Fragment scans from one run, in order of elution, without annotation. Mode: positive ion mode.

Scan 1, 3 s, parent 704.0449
strong (>30%): 644.011
medium (5-30%): 602.013 645.010
weak (<5%): 685.969

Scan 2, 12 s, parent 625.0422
strong (>30%): 622.029
medium (5-30%): 477.992 540.007 623.032
weak (<5%): 393.971 558.017

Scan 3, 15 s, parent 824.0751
strong (>30%): 203.054 644.011
medium (5-30%): 204.056 645.014
weak (<5%): 205.066

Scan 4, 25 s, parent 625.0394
strong (>30%): 622.029
medium (5-30%): 540.006 623.032
weak (<5%): 475.994 477.990 558.016

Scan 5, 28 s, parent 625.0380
strong (>30%): 622.029
medium (5-30%): 477.991 540.007 623.032
weak (<5%): 393.972 558.017

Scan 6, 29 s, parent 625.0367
strong (>30%): 622.029
medium (5-30%): 540.007 623.031
weak (<5%): 477.991 558.017

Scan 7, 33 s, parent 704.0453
strong (>30%): 644.010
medium (5-30%): 602.016 645.011
weak (<5%): 646.016

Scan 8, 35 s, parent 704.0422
strong (>30%): 644.012
medium (5-30%): 602.030 645.019
weak (<5%): 685.992

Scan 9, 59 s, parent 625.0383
strong (>30%): 622.029
medium (5-30%): 540.007 623.031
weak (<5%): 393.972 475.995 477.991 558.016

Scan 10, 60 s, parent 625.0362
strong (>30%): 622.028
medium (5-30%): 540.007 623.032
weak (<5%): 477.991 558.017

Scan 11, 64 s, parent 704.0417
strong (>30%): 644.010
medium (5-30%): 582.018 602.028 645.009
weak (<5%): 646.015

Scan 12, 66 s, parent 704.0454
strong (>30%): 644.012
medium (5-30%): 602.021 645.012
weak (<5%): 83.022

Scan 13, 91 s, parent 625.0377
strong (>30%): 622.029
medium (5-30%): 477.991 540.006 623.032
weak (<5%): 393.972 475.994 558.018

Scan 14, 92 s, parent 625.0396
strong (>30%): 622.029
medium (5-30%): 540.007 623.033
weak (<5%): 475.994 477.990 558.018

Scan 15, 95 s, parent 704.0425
strong (>30%): 644.008
medium (5-30%): 645.013
weak (<5%): 602.042 646.015

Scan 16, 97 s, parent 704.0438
strong (>30%): 644.010
medium (5-30%): 602.030 645.016
weak (<5%): 685.975

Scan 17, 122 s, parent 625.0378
strong (>30%): 622.028
medium (5-30%): 540.006 623.031
weak (<5%): 477.990 558.017

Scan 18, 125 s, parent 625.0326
strong (>30%): 622.029
medium (5-30%): 540.006 623.031
weak (<5%): 477.991 558.018

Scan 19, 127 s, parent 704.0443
strong (>30%): 644.011
medium (5-30%): 602.029 645.016
weak (<5%): 80.950 288.920 646.014

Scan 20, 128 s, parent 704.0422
strong (>30%): 644.013
medium (5-30%): 602.024 645.013

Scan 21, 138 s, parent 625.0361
strong (>30%): 622.029
medium (5-30%): 540.006 623.032
weak (<5%): 477.990 558.017

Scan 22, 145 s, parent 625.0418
strong (>30%): 622.029
medium (5-30%): 540.007 623.032
weak (<5%): 477.990 558.019

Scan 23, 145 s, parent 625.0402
strong (>30%): 622.029
medium (5-30%): 540.006 623.032
weak (<5%): 477.991 558.017

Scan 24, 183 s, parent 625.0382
strong (>30%): 622.029
medium (5-30%): 540.007 623.032
weak (<5%): 477.990 558.016

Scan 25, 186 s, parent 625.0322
strong (>30%): 622.029
medium (5-30%): 540.006 623.032
weak (<5%): 477.989 558.016

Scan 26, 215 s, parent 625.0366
strong (>30%): 622.029
medium (5-30%): 540.006 623.033
weak (<5%): 477.991 558.016

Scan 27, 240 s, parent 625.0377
strong (>30%): 622.029
medium (5-30%): 540.007 623.032
weak (<5%): 477.991 558.016

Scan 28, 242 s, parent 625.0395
strong (>30%): 622.029
medium (5-30%): 540.007 623.032
weak (<5%): 477.990 558.017

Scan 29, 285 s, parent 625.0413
strong (>30%): 622.029
medium (5-30%): 540.007 623.032
weak (<5%): 393.972 477.991 558.018

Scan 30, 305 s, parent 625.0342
strong (>30%): 622.029
medium (5-30%): 540.007 623.031
weak (<5%): 477.990 558.015

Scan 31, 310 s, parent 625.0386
strong (>30%): 622.029
medium (5-30%): 540.006 623.031
weak (<5%): 477.991 558.018

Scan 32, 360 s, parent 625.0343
strong (>30%): 622.029
medium (5-30%): 540.005 623.032
weak (<5%): 477.990 558.017

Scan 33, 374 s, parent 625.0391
strong (>30%): 622.029
medium (5-30%): 540.007 623.031
weak (<5%): 477.991 558.018

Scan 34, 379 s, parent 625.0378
strong (>30%): 622.029
medium (5-30%): 540.007 623.032
weak (<5%): 477.989 558.016

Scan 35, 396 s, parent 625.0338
strong (>30%): 622.029
medium (5-30%): 540.006 623.031
weak (<5%): 477.990 558.017

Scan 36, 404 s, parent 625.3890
strong (>30%): 622.029
medium (5-30%): 477.992 540.006 623.032
weak (<5%): 393.973 558.018

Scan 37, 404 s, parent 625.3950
strong (>30%): 622.029
medium (5-30%): 477.990 540.006 623.033
weak (<5%): 393.971 558.017

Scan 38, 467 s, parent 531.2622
strong (>30%): 531.262
medium (5-30%): 319.110 375.173 376.178
weak (<5%): 263.049 431.236

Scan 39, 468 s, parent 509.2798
strong (>30%): 509.280
medium (5-30%): 453.217

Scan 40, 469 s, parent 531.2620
strong (>30%): 531.260
medium (5-30%): 319.109 375.173

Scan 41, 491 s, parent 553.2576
strong (>30%): 550.629 553.255
medium (5-30%): 551.633
weak (<5%): 419.178

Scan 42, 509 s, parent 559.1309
strong (>30%): 559.132
medium (5-30%): 559.411

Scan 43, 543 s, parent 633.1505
strong (>30%): 633.151
weak (<5%): 80.950 184.891

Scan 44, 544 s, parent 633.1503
strong (>30%): 633.150
weak (<5%): 223.063 225.047 284.819 285.011 287.008 297.085 299.069 300.063 301.069 356.072 357.070 358.071 359.072 360.030 371.100 372.106

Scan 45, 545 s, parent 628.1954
strong (>30%): 223.065 281.053 285.012 299.063 355.071 359.030
medium (5-30%): 73.048 207.031 221.087 225.042 267.004 286.011 297.084 300.063 341.018 356.076 357.073 371.104 373.090 429.084 451.216 625.034

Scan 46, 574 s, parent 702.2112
strong (>30%): 223.064 285.013 299.061 355.071 356.070 357.070 359.027 371.106 429.087
medium (5-30%): 149.046 224.063 225.045 266.999 281.051 297.086 300.059 341.020 360.028 372.099 430.091 431.087 445.122

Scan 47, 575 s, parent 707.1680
strong (>30%): 707.169
weak (<5%): 149.047 281.055 299.064 355.068 357.070 431.089

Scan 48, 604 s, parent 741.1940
strong (>30%): 149.045 281.051 299.062 359.030
medium (5-30%): 73.048 147.066 167.059 207.033 221.084 225.045 239.096 282.053 285.013 300.063 301.060 341.019 342.018 355.070 360.029 415.036 416.039 429.091

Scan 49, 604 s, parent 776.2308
strong (>30%): 223.064 299.063 355.070 356.071 359.026 371.102 429.087
medium (5-30%): 147.068 224.062 225.046 281.051 285.009 297.084 300.064 301.062 341.019 357.066 360.026 372.103 415.034 430.088 445.123

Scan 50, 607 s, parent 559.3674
strong (>30%): 316.182 330.116 332.113 347.119 349.118 556.391
medium (5-30%): 105.001 196.942 198.935 242.118 314.185 315.180 317.188 331.121 348.124 350.118 365.130 367.125 391.180 419.137 421.136 557.396

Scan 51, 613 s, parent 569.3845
strong (>30%): 569.386

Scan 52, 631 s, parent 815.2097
strong (>30%): 281.052 299.063 355.070 356.071
medium (5-30%): 73.048 147.067 149.046 167.057 221.084 225.042 239.095 240.097 266.999 285.012 300.063 301.061 341.020 344.983 357.069 359.029 415.036 429.086

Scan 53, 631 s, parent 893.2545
strong (>30%): 355.071 356.071
medium (5-30%): 149.045 167.057 221.085 223.064 239.095 281.053 285.010 297.082 299.063 300.063 341.020 357.070 359.028 360.030 371.102 372.102 415.040 429.090 430.089 445.116

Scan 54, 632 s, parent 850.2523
strong (>30%): 299.062 355.071 359.029 371.102
medium (5-30%): 149.046 223.063 224.064 267.000 281.053 285.010 297.085 300.064 341.017 356.073 357.070 360.029 372.102 373.101 429.087 430.088 431.088 445.119

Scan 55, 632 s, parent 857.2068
strong (>30%): 855.205 857.208
medium (5-30%): 356.074 357.069
weak (<5%): 225.063 302.059 358.070 373.095

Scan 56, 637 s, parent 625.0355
strong (>30%): 622.029
medium (5-30%): 540.006 623.031
weak (<5%): 477.991 558.017

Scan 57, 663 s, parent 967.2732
strong (>30%): 355.071 356.071 359.031 429.091
medium (5-30%): 149.046 221.085 223.065 225.044 239.096 281.053 285.012 299.064 341.020 357.069 361.027 371.103 372.102 373.095 415.036 430.090 431.089 445.118

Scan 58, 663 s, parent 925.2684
strong (>30%): 299.063 355.071 371.101
medium (5-30%): 223.065 281.051 285.011 300.063 341.020 356.075 357.069 359.029 360.033 361.021 372.105 373.097 415.040 429.089 430.089 431.087 445.124 446.117
weak (<5%): 297.083

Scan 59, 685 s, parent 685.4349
strong (>30%): 685.436
weak (<5%): 129.988

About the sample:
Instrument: maXis
Study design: Pregnant participants took a probiotic supplement intended to promote a vaginal microbiome associated with lower risk of spontaneous preterm birth. Vaginal swabs, rectal swabs and urine were collected before and after supplementation and profiled by untargeted LC-MS/MS.
Run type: blank
Method: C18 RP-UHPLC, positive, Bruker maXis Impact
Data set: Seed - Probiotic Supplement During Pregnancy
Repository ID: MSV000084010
